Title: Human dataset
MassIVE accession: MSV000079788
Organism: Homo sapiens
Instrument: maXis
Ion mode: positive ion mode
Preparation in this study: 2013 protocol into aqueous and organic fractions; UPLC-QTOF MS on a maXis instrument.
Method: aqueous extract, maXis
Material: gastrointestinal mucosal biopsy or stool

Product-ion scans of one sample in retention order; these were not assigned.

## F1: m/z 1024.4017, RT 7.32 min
m/z                  RelativeIntensity
-----------------------------------------
114.0524             33.8
120.0799             93.8
129.1025             89.9
136.0757             100.0
159.0901             36.2
183.1490             42.6
204.1331             68.6
221.1277             32.6
244.0916             61.8
284.1905             41.4
315.1261             54.1
326.1691             67.1
454.2340             47.9
794.3976             40.1

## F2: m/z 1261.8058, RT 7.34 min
m/z                  RelativeIntensity
-----------------------------------------
120.0811             47.0
136.0761             44.7
204.1348             65.2
314.1172             62.2
315.1296             52.9
326.1721             100.0
454.2294             61.2
631.3389             42.1
741.3250             47.9
794.4066             76.0
795.4060             40.3
907.4885             49.9
1020.5704            39.6
1091.6156            39.7

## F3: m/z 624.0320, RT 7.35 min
m/z                  RelativeIntensity
-----------------------------------------
455.9875             4.2
475.9930             4.3
477.9869             6.8
540.0044             14.6
558.0170             5.4
622.0297             100.0

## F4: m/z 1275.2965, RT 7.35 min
m/z                  RelativeIntensity
-----------------------------------------
120.0811             43.1
129.1026             64.3
136.0766             51.9
204.1377             100.0
314.1171             48.1
315.1313             47.8
317.2207             41.0
326.1732             69.8
454.2325             47.9
526.2745             41.7
591.2810             52.4
631.3410             42.0
794.4027             58.2
795.4050             42.5

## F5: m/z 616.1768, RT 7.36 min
m/z                  RelativeIntensity
-----------------------------------------
299.1373             1.9
498.1495             3.9
499.1534             2.8
555.1666             3.6
557.1614             44.8
558.1640             17.9
559.1635             1.8
614.1795             7.1
616.1765             100.0

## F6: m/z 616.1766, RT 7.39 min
m/z                  RelativeIntensity
-----------------------------------------
498.1505             4.4
499.1531             1.9
555.1684             4.0
556.1738             2.5
557.1632             45.6
558.1646             17.6
559.1675             3.5
614.1823             8.8
616.1760             100.0

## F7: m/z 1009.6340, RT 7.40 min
m/z                  RelativeIntensity
-----------------------------------------
120.0807             94.4
129.1025             68.4
136.0754             100.0
183.1499             69.0
204.1343             52.8
221.1279             38.3
242.1509             39.3
244.0939             61.1
284.1971             38.7
314.1154             43.4
315.1298             62.4
326.1708             97.4
794.4042             69.2
907.4827             54.1

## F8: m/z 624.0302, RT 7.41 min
m/z                  RelativeIntensity
-----------------------------------------
455.9875             4.1
475.9943             5.2
477.9894             6.6
540.0045             13.9
558.0190             5.3
622.0287             100.0

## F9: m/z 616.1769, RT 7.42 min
m/z                  RelativeIntensity
-----------------------------------------
498.1506             3.6
555.1694             4.2
557.1631             51.3
558.1666             19.1
559.1694             3.9
614.1807             9.0
616.1772             100.0

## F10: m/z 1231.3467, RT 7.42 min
m/z                  RelativeIntensity
-----------------------------------------
110.0685             10.6
120.0846             10.2
129.1024             15.2
136.0732             8.5
138.0530             8.4
239.1167             8.6
571.1782             28.8
572.1776             9.2
613.1675             12.0
615.1671             100.0
616.1711             69.5
617.1697             28.7
1229.3519            10.8
1231.3477            41.7

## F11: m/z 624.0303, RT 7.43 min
m/z                  RelativeIntensity
-----------------------------------------
393.9721             4.3
475.9919             4.2
477.9887             7.4
540.0070             15.4
558.0167             4.9
622.0292             100.0

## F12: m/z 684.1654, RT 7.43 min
m/z                  RelativeIntensity
-----------------------------------------
119.0544             22.4
132.0767             21.1
136.0755             34.0
226.1639             20.6
521.1369             76.9
569.3040             21.5
593.1740             21.6
594.1686             47.0
595.1767             26.5
622.0262             20.6
638.1694             30.1
656.1654             100.0
657.1646             43.7
658.1727             26.1

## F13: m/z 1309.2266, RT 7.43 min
m/z                  RelativeIntensity
-----------------------------------------
120.0822             34.0
132.1004             21.0
136.0754             20.5
159.0936             27.2
204.0913             25.4
231.1257             21.4
254.1491             19.0
284.1301             21.7
326.1722             21.7
353.1790             20.5
616.1740             100.0
617.1686             39.2
656.6074             32.3
1255.6448            19.5

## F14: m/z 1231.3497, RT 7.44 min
m/z                  RelativeIntensity
-----------------------------------------
110.0705             5.8
120.0828             5.6
284.1227             4.8
498.1550             4.8
542.1360             5.4
571.1750             20.6
572.1833             6.8
597.1591             5.5
613.1778             10.4
615.1676             100.0
616.1737             52.5
617.1777             20.1
1229.3615            8.0
1231.3467            33.9

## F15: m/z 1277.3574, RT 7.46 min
m/z                  RelativeIntensity
-----------------------------------------
120.0805             24.2
129.1003             11.4
136.0761             15.5
326.1712             8.9
454.2321             9.8
571.1812             23.4
613.1680             8.0
615.1689             100.0
616.1758             79.5
617.1795             27.3
1230.3621            11.3
1231.3544            70.8
1232.3545            53.9
1233.3624            25.7

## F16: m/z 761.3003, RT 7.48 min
m/z                  RelativeIntensity
-----------------------------------------
110.0719             35.5
120.0800             24.0
129.1035             41.5
136.0761             22.4
159.0931             13.3
171.1140             13.7
187.0807             14.3
240.1261             14.9
241.1324             17.5
242.1420             14.1
299.1361             40.9
475.1687             100.0
476.1689             21.6
617.1807             13.8

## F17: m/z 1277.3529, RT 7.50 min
m/z                  RelativeIntensity
-----------------------------------------
204.0902             8.0
204.1370             7.6
326.1674             9.4
571.1756             25.1
572.1784             9.8
613.1791             7.3
615.1680             100.0
616.1716             64.6
617.1760             20.3
618.1794             7.4
1230.3490            8.0
1231.3389            43.4
1232.3445            32.5
1233.3541            19.0

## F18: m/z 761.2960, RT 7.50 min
m/z                  RelativeIntensity
-----------------------------------------
110.0725             27.8
120.0801             76.7
129.1029             77.2
136.0732             46.9
155.0822             20.7
159.0930             32.3
185.1035             22.3
201.1219             18.4
299.1397             47.5
300.1434             31.4
475.1735             100.0
476.1760             38.4
583.2553             19.8
672.1133             17.3

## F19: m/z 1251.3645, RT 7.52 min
m/z                  RelativeIntensity
-----------------------------------------
110.0686             17.5
120.0814             23.7
129.1029             27.7
186.0716             13.3
204.0875             17.3
366.1341             18.1
531.2691             12.8
571.1823             23.7
615.1672             77.8
616.1732             100.0
617.1796             53.8
1231.3536            44.8
1232.3496            34.0
1233.3438            15.6

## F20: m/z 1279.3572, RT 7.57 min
m/z                  RelativeIntensity
-----------------------------------------
120.0792             20.0
126.0581             15.2
129.1007             21.1
136.0760             14.9
138.0513             12.5
284.1234             11.5
560.1340             12.2
571.1786             27.2
615.1680             100.0
616.1730             67.1
617.1746             24.6
1231.3463            53.9
1232.3502            36.0
1233.3409            20.0

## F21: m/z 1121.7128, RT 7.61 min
m/z                  RelativeIntensity
-----------------------------------------
120.0817             100.0
129.1026             69.7
136.0739             58.1
183.1497             54.0
204.1337             65.1
244.0939             54.2
314.1197             53.6
315.1276             43.6
326.1725             93.9
426.2707             38.2
616.1699             74.7
631.3353             49.1
794.3954             47.6
907.5024             46.4

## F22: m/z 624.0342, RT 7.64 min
m/z                  RelativeIntensity
-----------------------------------------
393.9687             4.5
477.9898             7.2
540.0067             16.2
558.0166             4.8
622.0288             100.0

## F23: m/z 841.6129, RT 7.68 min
m/z                  RelativeIntensity
-----------------------------------------
101.0716             29.7
110.0702             35.2
120.0794             100.0
129.1022             77.9
130.1057             44.8
136.0758             94.7
159.0917             22.0
185.0912             29.7
187.1117             22.0
204.1363             28.1
244.0929             25.3
283.1685             22.7
284.1971             24.5
326.1828             25.7

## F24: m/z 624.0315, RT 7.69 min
m/z                  RelativeIntensity
-----------------------------------------
331.9539             4.3
393.9706             7.6
455.9872             4.3
475.9938             4.5
477.9889             7.0
540.0064             16.2
558.0165             7.8
622.0288             100.0

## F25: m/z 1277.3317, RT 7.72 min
m/z                  RelativeIntensity
-----------------------------------------
120.0817             44.7
129.1031             43.0
136.0739             39.4
159.0927             53.1
183.1489             35.3
185.0868             35.1
204.0856             46.1
571.1765             48.6
615.1651             87.7
616.1757             84.9
617.1707             34.1
817.7022             30.8
1231.3547            100.0
1232.3301            38.9

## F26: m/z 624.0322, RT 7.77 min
m/z                  RelativeIntensity
-----------------------------------------
475.9921             4.2
477.9881             7.1
540.0064             14.6
558.0170             6.5
622.0301             100.0

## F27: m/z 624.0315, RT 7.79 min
m/z                  RelativeIntensity
-----------------------------------------
393.9714             4.6
475.9935             4.2
477.9911             7.1
540.0059             15.1
558.0159             5.9
622.0306             100.0

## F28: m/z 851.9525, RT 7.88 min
m/z                  RelativeIntensity
-----------------------------------------
110.0708             15.2
120.0803             31.7
129.1026             41.3
130.0638             13.1
136.0758             22.3
159.0902             24.4
169.1344             11.0
173.1278             12.3
197.1319             12.2
200.1392             10.5
245.0771             12.9
437.1943             100.0
438.1942             38.1
439.1936             13.5

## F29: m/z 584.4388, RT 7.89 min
m/z                  RelativeIntensity
-----------------------------------------
125.9866             18.1
129.1014             59.9
186.1248             61.2
238.1099             23.0
253.1361             100.0
254.1407             16.7
260.1870             15.4
268.2129             16.2
299.1458             21.5
345.1427             37.3
437.1957             16.2
566.4123             16.3
566.4405             15.8
584.4402             55.1

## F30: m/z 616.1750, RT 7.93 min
m/z                  RelativeIntensity
-----------------------------------------
498.1463             3.7
543.1469             2.6
555.1658             3.0
556.1592             2.0
556.2059             2.0
557.1611             45.2
558.1667             20.2
559.1745             4.6
614.1786             8.4
616.1753             100.0
